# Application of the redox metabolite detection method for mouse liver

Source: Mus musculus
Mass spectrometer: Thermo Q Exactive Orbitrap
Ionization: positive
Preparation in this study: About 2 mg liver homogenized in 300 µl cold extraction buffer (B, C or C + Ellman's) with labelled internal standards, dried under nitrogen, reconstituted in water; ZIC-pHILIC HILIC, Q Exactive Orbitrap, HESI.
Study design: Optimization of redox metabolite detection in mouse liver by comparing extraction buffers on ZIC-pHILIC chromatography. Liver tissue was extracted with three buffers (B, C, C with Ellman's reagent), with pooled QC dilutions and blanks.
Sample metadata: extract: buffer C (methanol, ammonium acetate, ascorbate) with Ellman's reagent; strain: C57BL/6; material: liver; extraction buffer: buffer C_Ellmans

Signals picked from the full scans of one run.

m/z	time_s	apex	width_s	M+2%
200.201	663	1.9e4	9	-
308.950	666	4.3e4	37	-
143.082	666	3.7e4	9	-
143.107	666	3.6e4	74	-
684.202	666	3.6e4	126	-
74.060	666	3.3e4	90	-
221.138	666	2.6e4	11	-
186.185	666	2.3e4	22	-
173.165	668	3.4e4	72	-
170.129	668	2.6e4	20	-
152.057	670	1.1e5	15	-
291.130	670	5.5e4	13	-
616.051	670	3.6e4	11	-
139.075	670	2.9e4	22	-
125.107	670	2.9e4	57	-
443.039	670	2.8e4	11	-
758.220	670	2.7e4	15	-
236.113	670	2.6e4	55	-
169.086	670	2.5e4	26	-
332.999	670	2.4e4	15	-
432.238	670	2.3e4	11	-
222.113	670	2.1e4	24	-
181.122	670	2.1e4	24	-
464.144	670	1.9e4	15	-
408.029	672	8.2e4	13	-
372.545	672	5.6e4	15	-
424.363	672	3.2e4	26	-
74.098	672	3.1e4	13	-
180.160	672	2.4e4	37	-
153.127	672	1.9e4	20	-
98.984	674	7.8e4	26	-
560.079	674	7.0e4	33	-
766.064	674	4.2e4	13	-
513.023	674	4.1e4	11	-
261.121	674	3.7e4	31	-
535.005	674	3.3e4	9	-
252.159	674	3.2e4	123	-
280.162	674	2.8e4	18	-
170.118	674	2.7e4	9	-
588.447	674	2.2e4	9	-
